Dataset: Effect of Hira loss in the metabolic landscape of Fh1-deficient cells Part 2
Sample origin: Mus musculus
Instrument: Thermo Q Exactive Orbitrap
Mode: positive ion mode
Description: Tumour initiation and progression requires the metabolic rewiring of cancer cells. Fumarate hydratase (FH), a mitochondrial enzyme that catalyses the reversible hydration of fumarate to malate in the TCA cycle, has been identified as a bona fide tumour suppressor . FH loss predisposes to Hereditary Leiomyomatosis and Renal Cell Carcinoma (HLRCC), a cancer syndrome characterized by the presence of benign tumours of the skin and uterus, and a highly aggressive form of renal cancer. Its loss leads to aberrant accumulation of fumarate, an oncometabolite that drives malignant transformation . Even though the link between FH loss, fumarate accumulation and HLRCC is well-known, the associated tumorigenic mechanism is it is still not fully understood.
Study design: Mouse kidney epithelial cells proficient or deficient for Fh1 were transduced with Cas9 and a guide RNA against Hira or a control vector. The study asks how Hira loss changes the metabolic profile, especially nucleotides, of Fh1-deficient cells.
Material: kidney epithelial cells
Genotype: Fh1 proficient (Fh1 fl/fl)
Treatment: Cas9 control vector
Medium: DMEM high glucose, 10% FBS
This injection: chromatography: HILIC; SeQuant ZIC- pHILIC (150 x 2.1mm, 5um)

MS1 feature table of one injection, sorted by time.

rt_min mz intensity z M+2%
9.46 88.112 2.2e5 - -
9.46 430.071 1.8e5 - -
9.46 342.202 1.7e5 - -
9.46 178.071 1.6e5 - -
9.46 316.161 1.6e5 - -
9.46 274.187 1.5e5 - -
9.46 172.097 1.5e5 - -
9.46 462.124 1.4e5 - -
9.46 288.225 1.4e5 - -
9.46 299.162 1.2e5 - -
9.46 254.994 1.2e5 - -
9.46 142.123 1.1e5 - -
9.46 261.242 1.1e5 - -
9.49 90.055 7.7e5 - -
9.49 495.109 7.0e5 - -
9.49 245.080 6.2e5 - -
9.49 310.113 5.1e5 - -
9.49 260.171 5.0e5 - -
9.49 523.047 4.4e5 - -
9.49 146.081 4.1e5 - -
9.49 620.123 3.3e5 - -
9.49 344.034 2.3e5 - -
9.49 401.214 2.2e5 - -
9.49 775.072 1.9e5 - -
9.49 345.188 1.7e5 - -
9.49 290.134 1.4e5 - -
9.49 587.139 1.2e5 - -
9.49 425.214 1.1e5 - -
9.51 196.064 9.5e5 - -
9.51 773.076 5.7e5 - -
9.51 201.016 3.7e5 - -
9.51 133.073 3.6e5 - -
9.51 191.103 3.2e5 - -
9.51 179.037 2.7e5 - -
9.51 187.108 2.4e5 - -
9.51 212.068 1.4e5 - -
9.51 116.107 1.2e5 - -
9.51 129.139 1.2e5 - -
9.53 126.016 4.1e5 - -
9.53 128.026 3.1e5 - -
9.53 205.118 2.4e5 - -
9.53 322.106 2.1e5 - -
9.53 876.109 1.8e5 - -
9.53 133.062 1.7e5 - -
9.55 626.080 6.6e5 - -
9.55 247.140 5.1e5 - -
9.55 157.170 4.6e5 - -
9.55 114.055 4.1e5 - -
9.55 276.195 2.5e5 - -
9.55 745.137 2.4e5 - -
9.55 518.092 2.3e5 - -
9.55 168.052 1.9e5 - -
9.57 86.060 1.1e6 - -
9.57 336.087 3.3e5 - -
9.59 332.147 8.1e5 - -
9.59 98.984 6.6e5 - -
9.59 751.094 4.3e5 - -
9.59 418.052 2.7e5 - -
9.61 108.011 1.2e6 - -
9.61 501.066 1.0e6 - -
9.61 376.051 9.6e5 - -
9.61 446.159 5.9e5 - -
9.61 127.019 4.3e5 - -
9.61 135.101 3.0e5 - -
9.63 143.049 1.2e6 - -
9.63 127.021 9.3e5 - -
9.63 258.072 8.2e5 - -
9.63 86.095 4.0e5 - -
9.65 465.099 8.2e5 - -
9.65 258.165 5.7e5 - -
9.65 416.055 2.4e5 - -
9.67 98.982 2.3e5 - -
9.69 131.082 9.1e5 - -
9.69 633.153 7.3e5 - -
9.69 72.055 5.6e5 - -
9.69 258.230 2.2e5 - -
9.71 258.080 1.0e6 - -
9.71 87.079 3.5e5 - -
9.73 258.161 1.1e6 - -
9.73 258.075 9.0e5 - -
9.73 520.249 5.9e5 - -
9.73 91.988 2.0e5 - -
9.76 258.084 1.2e6 - -
9.76 98.984 8.6e5 - -
9.78 325.154 1.0e6 - -
9.78 86.095 5.7e5 - -
9.78 71.072 3.2e5 - -
9.78 71.071 2.8e5 - -
9.80 765.242 5.0e5 - -
9.80 261.604 2.8e5 - -
9.82 134.083 1.1e6 - -
9.82 772.314 6.8e5 - -
9.82 428.215 2.5e5 - -
9.84 432.280 6.4e5 - -
9.84 283.110 4.9e5 - -
9.84 135.084 2.5e5 - -
9.86 258.182 4.0e5 - -
9.86 526.197 2.2e5 - -
9.88 111.055 8.6e5 - -
9.88 98.984 8.4e5 - -
